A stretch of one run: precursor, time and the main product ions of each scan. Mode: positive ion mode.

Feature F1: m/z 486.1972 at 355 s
313.1068:74 313.1437:57 327.1226:60 331.1174:58 345.1341:69 359.1127:63 373.1262:84 391.1368:96 405.1539:58 419.1267:93 423.1649:65 437.1427:94 447.3456:57 451.1527:100

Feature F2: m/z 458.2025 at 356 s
89.0598:63 285.1122:71 303.1228:68 313.1069:66 317.1387:61 331.1176:72 345.1336:99 363.1444:99 373.1283:67 377.1617:67 391.1391:97 405.1517:64 409.1523:84 423.1671:100

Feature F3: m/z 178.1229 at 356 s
79.0545:1 105.0700:100 122.0965:50 178.1228:11

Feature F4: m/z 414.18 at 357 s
273.1138:56 301.1447:63 319.1194:78 319.1560:56 333.1717:52 337.1304:56 347.1145:67 347.1517:59 351.1460:59 361.1673:60 365.1250:76 379.1402:100 379.1786:82 397.1450:65

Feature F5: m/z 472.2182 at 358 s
299.1277:73 327.1230:73 331.1178:66 331.1548:64 345.1333:76 359.1499:99 377.1172:76 377.1644:89 387.1444:89 391.1343:66 405.1609:100 419.1736:91 423.1677:65 437.1898:89

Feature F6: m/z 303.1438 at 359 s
111.0079:5 129.0184:100 139.0028:25 147.0290:6 157.0135:55 165.0913:3 183.0657:20 185.0812:39 193.0864:5 203.0916:3 211.0601:3 213.0758:7 257.1371:8 285.1311:4

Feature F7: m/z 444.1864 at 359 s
243.1023:60 271.0967:60 289.1075:66 317.1019:72 331.1176:75 331.1546:61 349.1284:95 363.1445:70 367.1392:56 377.1230:99 377.1612:54 381.1552:54 395.1299:97 409.1440:100

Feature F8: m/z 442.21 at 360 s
269.1171:44 283.1329:46 287.1280:50 301.1433:47 315.1222:55 329.1385:83 347.1121:50 347.1498:70 361.1654:45 375.1449:79 389.1612:57 393.1608:70 407.1747:100 425.1815:44

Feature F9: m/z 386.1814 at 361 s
231.1023:42 245.1172:50 263.1280:35 273.1125:55 291.1230:73 305.1383:39 309.1334:39 319.1177:64 323.1491:53 333.1334:44 337.1285:71 351.1440:100 354.1568:54 369.1546:64

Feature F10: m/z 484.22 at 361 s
99.0442:48 339.1232:51 353.1388:52 357.1344:48 371.1496:79 389.1140:49 389.1653:75 403.1830:55 417.1589:73 431.1700:54 435.1725:72 447.3467:58 449.1889:100 467.2000:58

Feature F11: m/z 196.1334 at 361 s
105.0699:3 107.0856:2 109.1010:1 122.0967:3 133.0649:2 136.0758:2 150.0272:2 150.0915:10 150.1275:3 152.1071:2 163.0995:1 164.1071:5 178.1229:100 196.1335:90

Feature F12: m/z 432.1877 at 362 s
231.1018:60 245.0808:52 259.0969:65 277.1074:74 287.0918:51 291.1228:56 305.1019:85 319.1176:71 323.1128:57 337.1282:94 351.1448:55 365.1231:100 383.1309:92 397.1464:76

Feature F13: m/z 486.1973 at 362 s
285.1119:73 313.1065:62 327.1230:57 331.1178:54 341.1021:56 345.1344:60 359.1108:68 373.1255:72 373.1686:69 391.1365:92 405.1533:54 419.1251:88 437.1379:91 451.1513:100

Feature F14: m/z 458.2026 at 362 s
89.0599:83 127.0755:100 133.0861:69 285.1124:69 303.1223:66 317.1385:55 331.1178:73 345.1333:75 363.1444:91 377.1613:58 391.1380:88 405.1511:55 409.1525:90 423.1661:92

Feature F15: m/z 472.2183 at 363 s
273.2093:78 299.1279:68 345.1340:77 359.1497:88 363.1465:61 377.1227:75 377.1606:72 387.1440:62 405.1600:100 419.1740:57 423.1664:74 437.1900:82 447.3485:61 454.2982:58

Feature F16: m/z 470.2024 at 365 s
297.1123:56 311.1271:47 315.1225:56 325.1070:52 329.1384:55 343.1178:74 357.1335:65 375.1444:81 389.1599:62 403.1386:100 417.1477:63 421.1497:84 435.1617:94 453.1755:69

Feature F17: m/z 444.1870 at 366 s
271.0967:53 289.1075:55 303.1228:65 317.1021:62 331.1176:74 331.1542:49 335.1122:52 349.1285:100 363.1444:59 377.1233:84 377.1611:47 391.1819:49 395.1308:98 409.1442:96

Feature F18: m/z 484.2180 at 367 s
283.1327:46 311.1278:47 329.1387:51 343.1221:46 343.1503:46 371.1493:77 389.1631:72 399.1414:49 403.1815:45 417.1593:81 431.1677:65 435.1742:59 447.3460:50 449.1873:100

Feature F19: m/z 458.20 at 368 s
285.1123:60 303.1227:63 313.1070:49 317.1387:68 331.1175:73 345.1336:93 349.1287:60 363.1442:89 373.1252:50 377.1607:55 391.1383:95 405.1499:64 409.1496:97 423.1649:100

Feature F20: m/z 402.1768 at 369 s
247.0970:65 275.0930:67 289.1447:50 293.1035:53 307.1190:100 307.1552:75 317.1401:53 325.1299:63 335.1139:68 335.1504:67 349.1662:55 353.1248:89 367.1400:79 367.1779:59

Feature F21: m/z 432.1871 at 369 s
231.1020:45 259.0967:48 263.0911:46 277.1071:71 287.0918:47 305.1018:84 319.1181:60 323.1130:57 337.1282:100 347.1136:43 351.1452:43 365.1233:94 383.1320:73 397.1463:67

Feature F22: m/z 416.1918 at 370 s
243.1019:62 261.1123:59 275.1278:51 289.1067:77 303.1225:76 307.1174:57 321.1336:100 331.1175:49 335.1492:50 339.1442:56 349.1282:92 363.1436:48 367.1391:91 381.1541:84

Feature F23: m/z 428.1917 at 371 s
255.1024:44 273.1121:59 287.1275:57 301.1070:55 315.1224:73 319.1175:42 333.1333:88 347.1490:55 351.1444:54 361.1281:81 365.1598:61 379.1386:94 393.1526:100 411.1670:63

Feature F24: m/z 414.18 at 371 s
259.0966:56 301.1439:67 319.1182:86 319.1546:64 337.1286:66 347.1130:61 347.1500:71 351.1445:60 361.1660:67 365.1233:96 365.1617:56 379.1384:82 379.1767:100 397.1428:64

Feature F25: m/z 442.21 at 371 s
269.1173:48 287.1279:52 301.1434:57 315.1227:62 329.1389:67 333.1338:47 347.1124:45 347.1494:80 357.1336:53 361.1650:54 375.1459:81 393.1600:70 407.1738:100 425.1898:44

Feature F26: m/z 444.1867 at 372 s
289.1081:58 303.1238:55 317.1028:64 321.1346:51 331.1186:59 331.1555:50 335.1130:58 349.1296:96 363.1454:53 377.1238:90 377.1620:55 381.1541:49 395.1296:100 409.1427:77

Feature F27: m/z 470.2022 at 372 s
99.0442:69 241.1233:48 315.1224:59 329.1384:53 343.1179:64 357.1331:67 375.1442:82 389.1598:56 403.1356:87 407.1729:48 417.2011:48 421.1479:87 435.1607:100 453.1774:53

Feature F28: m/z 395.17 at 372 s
201.0916:34 215.1068:40 229.1221:37 239.1071:36 243.1010:34 257.1170:50 271.1330:36 299.1279:50 317.1389:62 335.1517:34 345.1337:38 363.1517:55 377.1590:45 395.1718:100

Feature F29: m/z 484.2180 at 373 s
311.1276:52 325.1439:54 343.1550:52 357.1334:52 371.1486:68 389.1634:73 399.1444:54 403.1810:47 417.1569:86 431.1703:54 435.1726:62 447.3474:44 449.1843:100 467.1977:43

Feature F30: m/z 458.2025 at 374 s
285.1121:64 303.1224:67 313.1067:53 317.1389:65 331.1177:65 345.1334:84 349.1288:48 363.1444:95 373.1276:57 377.1621:48 391.1382:100 405.1505:52 409.1503:88 423.1650:82

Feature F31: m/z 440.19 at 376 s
285.1121:56 299.1278:48 327.1231:46 327.1597:49 345.1336:78 359.1504:47 363.1450:46 373.1261:72 377.1596:56 387.1863:50 391.1400:74 405.1490:100 405.1934:48 423.1616:80

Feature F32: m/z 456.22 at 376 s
301.1072:61 315.1220:63 329.1383:76 343.1169:70 343.1552:77 361.1282:99 379.1365:61 389.1163:70 389.1654:86 403.1793:71 407.1272:91 421.1382:100 421.1983:71 439.1514:62

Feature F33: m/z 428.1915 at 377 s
273.1122:55 287.1278:57 301.1069:54 315.1225:55 319.1176:43 333.1331:95 347.1494:44 351.1441:50 361.1281:72 365.1598:53 375.1437:55 379.1392:100 393.1514:88 411.1637:60

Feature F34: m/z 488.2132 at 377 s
273.1122:76 283.0967:63 287.1279:62 315.1226:91 319.1172:59 333.1334:69 343.1178:82 361.1288:87 375.1448:93 379.1398:66 393.1566:100 421.1480:96 439.1633:88 453.1773:74

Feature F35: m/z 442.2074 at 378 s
269.1173:56 287.1280:54 301.1434:52 315.1230:55 329.1386:75 333.1339:49 347.1497:88 357.1334:52 361.1654:50 375.1444:100 389.1592:51 393.1590:78 407.1732:96 425.1882:47

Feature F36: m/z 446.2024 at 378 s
231.1020:53 259.0970:52 273.1120:58 291.1225:62 301.1070:68 305.1380:50 319.1178:78 333.1333:77 337.1286:67 351.1443:86 379.1390:100 393.1542:45 397.1520:64 411.1674:60

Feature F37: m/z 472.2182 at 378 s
257.1176:59 285.1123:50 299.1277:69 317.1386:66 327.1228:57 345.1339:85 359.1495:86 377.1223:59 377.1605:78 387.1420:62 405.1586:100 419.1695:60 423.1750:65 437.1875:83

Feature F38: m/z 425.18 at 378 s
199.1115:52 213.0916:54 227.1076:54 241.1230:56 255.1027:51 269.1175:51 273.1125:50 287.1279:54 315.1228:56 329.1382:68 347.1497:61 365.1221:100 375.1448:56 393.1605:75

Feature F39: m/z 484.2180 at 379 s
283.1333:47 311.1274:44 325.1436:40 353.1386:42 357.1338:56 371.1492:60 375.1447:39 389.1620:73 403.1798:44 417.1547:79 431.1692:45 435.1722:64 447.3477:43 449.1863:100

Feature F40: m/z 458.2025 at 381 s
243.1026:46 285.1121:58 303.1223:61 313.1066:55 317.1388:48 331.1178:76 345.1336:78 349.1289:54 363.1442:95 373.1263:47 377.1600:44 391.1379:100 409.1511:89 423.1648:73

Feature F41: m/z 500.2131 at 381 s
115.0754:65 313.1075:48 327.1227:62 331.1181:48 345.1335:59 355.1187:55 359.1498:52 373.1281:67 387.1422:65 391.1416:62 405.1560:73 433.1476:100 451.1629:89 465.1713:63

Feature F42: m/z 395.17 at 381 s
211.1127:38 215.1070:43 229.1230:37 243.1016:37 257.1167:47 271.1333:46 285.1124:36 299.1277:50 303.1243:44 317.1386:59 345.1346:43 363.1489:51 377.1574:48 395.1706:100

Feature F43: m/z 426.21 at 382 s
99.0442:56 313.1434:68 331.1172:51 331.1543:59 345.1705:50 349.1287:46 359.1498:72 373.1649:58 377.1223:51 377.1606:63 391.1371:53 391.1760:100 394.1499:53 409.1943:70

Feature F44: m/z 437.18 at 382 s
201.0917:64 211.1132:68 239.1071:80 253.1228:100 257.1173:74 271.1330:73 281.1179:80 299.1280:81 313.1439:79 327.1234:89 341.1382:96 359.1508:84 387.1424:69 405.1610:88

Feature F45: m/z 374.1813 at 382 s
201.0910:44 205.0863:39 219.1022:58 233.1176:50 247.0970:62 261.1124:54 265.1076:50 279.1227:89 293.1383:47 297.1333:41 307.1176:85 311.1855:97 325.1281:100 339.1443:86

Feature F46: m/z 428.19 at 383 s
117.0547:52 273.1124:55 287.1281:54 301.1071:60 315.1230:69 319.1183:48 333.1333:96 347.1496:54 351.1441:67 361.1280:74 365.1599:58 379.1391:90 393.1522:100 411.1661:56

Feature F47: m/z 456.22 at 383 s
283.1326:62 301.1071:74 343.1547:95 361.1275:100 361.1664:71 375.1441:63 389.1169:69 389.1656:68 403.1792:81 407.1264:91 407.1819:64 421.1384:94 421.1883:73 439.1504:60

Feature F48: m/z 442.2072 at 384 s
269.1174:49 287.1279:69 315.1225:65 329.1384:74 347.1122:52 347.1495:85 357.1336:50 361.1656:52 375.1445:96 379.1790:47 389.1577:51 393.1165:48 393.1602:80 407.1724:100

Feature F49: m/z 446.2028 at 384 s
231.1024:66 259.0966:61 273.1121:70 291.1225:71 301.1070:57 305.1384:55 319.1176:88 333.1333:75 337.1282:64 351.1442:85 365.1231:66 379.1383:100 397.1507:91 411.1658:77

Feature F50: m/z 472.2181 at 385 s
285.1121:65 299.1276:66 317.1385:59 327.1227:60 331.1541:51 345.1342:74 359.1495:88 363.1445:60 377.1178:53 377.1635:88 387.1428:54 405.1576:100 423.1738:69 437.1853:85

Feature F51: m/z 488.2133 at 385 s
287.1278:55 301.1067:73 315.1230:71 319.1179:51 333.1339:50 343.1175:74 361.1284:71 375.1445:78 379.1374:61 389.1208:51 393.1561:89 421.1490:100 439.1617:82 453.1769:66

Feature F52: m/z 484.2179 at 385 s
185.0810:48 283.1331:49 311.1281:59 325.1438:54 329.1382:60 339.1228:49 343.1549:64 371.1494:76 389.1631:66 399.1402:53 417.1576:78 435.1723:73 447.3480:49 449.1836:100

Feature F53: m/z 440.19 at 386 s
285.1121:44 299.1273:55 317.1384:45 327.1230:55 345.1333:100 359.1497:49 363.1442:57 373.1247:56 377.1596:50 391.1371:91 405.1480:98 405.1931:55 408.1686:47 423.1605:85

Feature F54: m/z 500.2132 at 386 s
313.1063:62 327.1231:53 341.1389:54 345.1332:59 355.1542:51 373.1288:93 387.1436:82 391.1372:66 401.1167:51 405.1539:100 433.1468:86 447.3480:59 451.1614:84 465.1718:74

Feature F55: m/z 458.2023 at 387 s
257.1175:52 271.0968:57 285.1123:57 303.1225:69 313.1068:48 317.1386:56 331.1178:73 345.1336:79 349.1287:54 363.1442:100 373.1258:50 391.1372:89 409.1493:92 423.1629:90

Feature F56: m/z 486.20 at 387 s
327.1231:58 345.1338:63 359.1126:73 359.1493:65 373.1676:76 377.1206:61 391.1357:100 391.1843:58 401.1642:80 419.1234:69 419.1817:64 437.1334:74 451.1554:58 451.1998:64

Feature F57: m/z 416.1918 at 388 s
229.0869:45 243.1022:49 261.1123:56 271.0967:44 289.1070:71 303.1225:62 307.1174:57 321.1336:93 335.1122:46 339.1444:52 349.1286:92 353.1598:46 367.1387:100 381.1541:72

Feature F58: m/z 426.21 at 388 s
96.0808:50 313.1435:63 331.1175:48 331.1544:65 345.1702:54 359.1497:60 363.1425:46 373.1660:50 377.1222:51 377.1607:76 391.1362:42 391.1758:100 409.1479:53 409.1956:59

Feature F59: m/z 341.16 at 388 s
83.0493:14 165.0549:37 189.0913:11 191.1070:14 203.1068:15 217.1223:11 231.1019:14 245.1175:11 247.0967:100 249.1121:14 263.1281:15 277.1072:12 279.1227:23 309.1335:17

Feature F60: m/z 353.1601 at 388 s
173.0961:57 187.1117:49 201.0913:47 215.1068:66 229.1223:55 243.1016:52 257.1178:62 261.1122:52 275.1280:87 293.1391:45 303.1225:54 321.1356:46 335.1491:49 353.1595:100

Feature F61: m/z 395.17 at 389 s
129.0184:63 215.1074:39 229.1226:48 257.1172:60 271.1330:49 285.1124:42 289.1434:39 299.1277:53 303.1233:39 317.1386:57 345.1339:56 363.1472:56 377.1598:46 395.1703:100

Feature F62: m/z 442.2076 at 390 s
269.1176:51 273.1125:43 287.1275:56 301.1433:59 315.1227:58 329.1383:77 333.1334:49 347.1495:85 361.1663:44 375.1446:90 389.1575:54 393.1591:81 407.1711:100 425.1878:45

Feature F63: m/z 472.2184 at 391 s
285.1121:55 299.1279:59 317.1387:67 327.1231:70 345.1336:86 359.1493:81 363.1449:54 377.1223:59 377.1601:71 387.1431:54 405.1567:100 419.1699:51 423.1719:83 437.1858:69

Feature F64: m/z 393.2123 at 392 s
91.0755:6 129.0184:100 147.0290:5 157.0134:9 183.0657:8 185.0811:62 203.0914:18 227.1070:4 255.1004:3 257.1388:3 287.1279:3 303.1441:5 315.1232:3 357.1900:5

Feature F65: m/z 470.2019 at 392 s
99.0442:81 297.1125:50 315.1227:65 329.1385:68 343.1179:51 357.1332:63 357.1707:57 361.1285:58 375.1427:85 389.1606:52 403.1338:89 407.1726:50 421.1482:100 435.1585:94

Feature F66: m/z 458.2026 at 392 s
243.1028:41 271.0969:46 285.1124:62 303.1228:76 313.1064:49 317.1387:51 331.1177:78 345.1335:60 349.1289:53 363.1445:95 377.1619:49 391.1368:100 409.1485:91 423.1629:69

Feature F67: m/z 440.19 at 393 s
285.1122:62 299.1277:51 313.1070:56 317.1388:44 345.1338:87 359.1486:51 363.1447:59 373.1264:80 377.1581:49 391.1360:91 405.1481:100 405.1928:53 408.1682:49 423.1608:89

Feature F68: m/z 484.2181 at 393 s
269.1177:46 297.1123:49 311.1273:49 325.1437:49 329.1385:64 339.1222:48 343.1545:56 357.1333:51 371.1489:83 389.1622:74 403.1794:53 417.1562:88 435.1704:80 449.1825:100

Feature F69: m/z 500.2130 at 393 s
267.1015:60 285.1120:68 299.1272:55 313.1122:58 313.1432:60 327.1232:63 345.1341:67 355.1176:64 373.1280:74 387.1411:71 405.1549:100 433.1430:90 447.3448:68 451.1557:77

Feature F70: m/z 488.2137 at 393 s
273.1127:64 287.1278:54 301.1072:73 315.1227:69 343.1185:72 361.1284:87 375.1424:54 379.1393:51 389.1210:55 393.1543:94 403.1353:56 421.1468:100 439.1620:71 453.1747:66

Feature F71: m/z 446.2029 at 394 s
217.0866:46 259.0968:61 273.1125:70 291.1231:67 301.1070:63 319.1181:83 333.1335:79 337.1281:72 347.1126:61 351.1437:89 365.1205:57 379.1388:100 397.1497:87 411.1642:71

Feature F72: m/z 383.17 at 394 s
173.0963:57 199.1123:55 203.1068:56 217.0859:59 217.1221:52 227.1073:81 231.1020:65 245.1173:100 259.1333:59 273.1124:85 287.1279:90 305.1381:80 333.1335:80 365.1577:54

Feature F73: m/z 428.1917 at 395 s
117.0547:69 255.1027:53 273.1122:66 287.1277:58 301.1073:64 315.1226:65 315.1594:51 319.1177:52 333.1335:100 351.1445:73 361.1282:84 379.1393:95 393.1538:88 411.1639:51

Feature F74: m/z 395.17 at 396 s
211.1123:37 215.1073:41 229.1226:51 243.1024:40 257.1173:59 271.1331:45 285.1123:48 299.1276:55 303.1239:37 317.1391:69 345.1342:45 363.1448:47 377.1597:39 395.1697:100

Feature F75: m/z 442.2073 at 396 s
113.0235:77 127.0391:86 155.0341:59 187.0602:78 269.1179:57 287.1277:63 315.1227:68 329.1384:71 333.1332:56 347.1494:79 361.1652:52 375.1443:92 393.1575:88 407.1710:100

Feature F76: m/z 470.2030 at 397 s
269.1174:48 297.1122:45 315.1225:57 329.1385:48 343.1179:62 357.1317:44 357.1720:44 361.1283:49 375.1444:100 403.1329:72 417.1989:48 421.1451:89 435.1562:58 453.1736:44

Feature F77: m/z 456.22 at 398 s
283.1333:63 301.1071:64 315.1226:63 329.1387:64 343.1552:84 361.1283:100 361.1664:69 389.1223:76 389.1608:86 403.1761:58 407.1261:95 407.1725:62 421.1467:79 421.1960:88

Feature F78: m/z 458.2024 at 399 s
243.1025:49 257.1176:54 271.0970:48 285.1124:60 303.1227:71 313.1067:52 317.1385:52 331.1177:78 345.1336:69 349.1291:51 363.1441:100 391.1371:93 409.1493:98 423.1636:72

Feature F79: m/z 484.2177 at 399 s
297.1120:48 311.1278:58 329.1387:42 339.1227:48 343.1545:58 357.1335:70 371.1488:69 389.1603:90 417.1551:100 431.1647:52 435.1709:73 447.3467:50 449.1813:86 467.1980:52

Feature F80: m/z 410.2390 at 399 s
129.0183:100 139.0027:6 147.0289:8 157.0134:19 183.0654:19 185.0810:77 201.0757:5 203.0915:26 211.0603:7 257.1383:12 285.1328:4 303.1436:15 357.1920:21 375.2031:16

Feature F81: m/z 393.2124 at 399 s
129.0184:100 139.0027:7 147.0290:8 157.0134:23 183.0655:17 185.0811:60 201.0758:4 203.0914:16 211.0602:6 257.1381:8 285.1327:3 303.1428:5 315.1577:3 357.1932:11

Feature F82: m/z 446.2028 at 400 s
231.1021:44 259.0970:56 273.1125:51 291.1230:69 301.1071:66 319.1178:86 333.1334:58 337.1289:58 347.1130:51 351.1443:95 365.1237:51 379.1390:100 397.1497:76 411.1646:56

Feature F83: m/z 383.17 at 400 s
199.1122:58 203.1069:63 213.0921:58 217.0867:71 217.1228:61 227.1069:76 231.1019:66 245.1177:95 259.1328:75 273.1123:75 287.1280:87 305.1386:91 333.1339:72 383.1697:100

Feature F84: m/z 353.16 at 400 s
129.0183:54 173.0964:62 187.1118:56 201.0916:52 215.1071:86 229.1226:58 233.1177:57 243.1012:53 257.1176:59 275.1281:87 303.1228:59 321.1353:54 335.1493:51 353.1592:100

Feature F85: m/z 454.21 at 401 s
101.0598:76 299.1278:64 313.1436:51 327.1227:52 345.1337:56 359.1493:94 373.1647:53 377.1617:48 387.1437:93 391.1784:52 401.1532:51 405.1570:84 419.1685:100 437.1824:69

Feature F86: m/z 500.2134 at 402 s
285.1122:50 299.1281:54 327.1228:66 341.1394:51 345.1337:55 355.1148:53 373.1273:61 387.1396:62 387.1887:49 391.1362:60 405.1518:68 433.1413:100 451.1579:72 465.1676:60

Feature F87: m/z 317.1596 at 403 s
129.0184:100 139.0028:89 143.0341:55 157.0135:90 165.0552:27 171.0291:88 179.0708:33 183.0655:24 185.0816:48 197.0816:23 207.0657:25 207.1017:38 225.0744:32 257.1197:24

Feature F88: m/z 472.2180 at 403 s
271.1317:48 299.1277:61 317.1390:60 327.1233:65 331.1549:55 345.1339:94 359.1498:82 363.1445:57 377.1628:100 387.1440:59 405.1557:100 419.1684:53 423.1721:81 437.1842:81

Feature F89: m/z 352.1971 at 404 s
101.0234:4 111.0076:2 119.0341:4 129.0183:91 139.0027:4 143.0341:51 157.0134:4 161.0447:3 171.0290:7 185.0810:100 203.0915:13 217.1074:36 263.1125:5 335.1487:2

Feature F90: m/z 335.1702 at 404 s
101.0234:5 119.0341:6 129.0184:100 139.0027:5 143.0341:45 157.0134:5 171.0290:7 185.0811:71 203.0915:4 217.1068:8 229.1224:3 257.1174:3 275.1284:3 317.1383:3

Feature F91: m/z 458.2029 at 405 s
243.1019:51 271.0972:49 285.1122:54 303.1225:71 313.1070:49 317.1387:60 331.1177:83 345.1332:59 349.1289:56 359.1127:58 363.1444:93 391.1358:82 409.1486:100 423.1613:72

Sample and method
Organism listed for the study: Coral reef
Preparation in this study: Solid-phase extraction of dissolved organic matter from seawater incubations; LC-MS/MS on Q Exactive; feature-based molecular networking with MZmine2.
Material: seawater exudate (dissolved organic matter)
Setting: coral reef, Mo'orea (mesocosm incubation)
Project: IIN - Coral Reef Metabolites Moorea
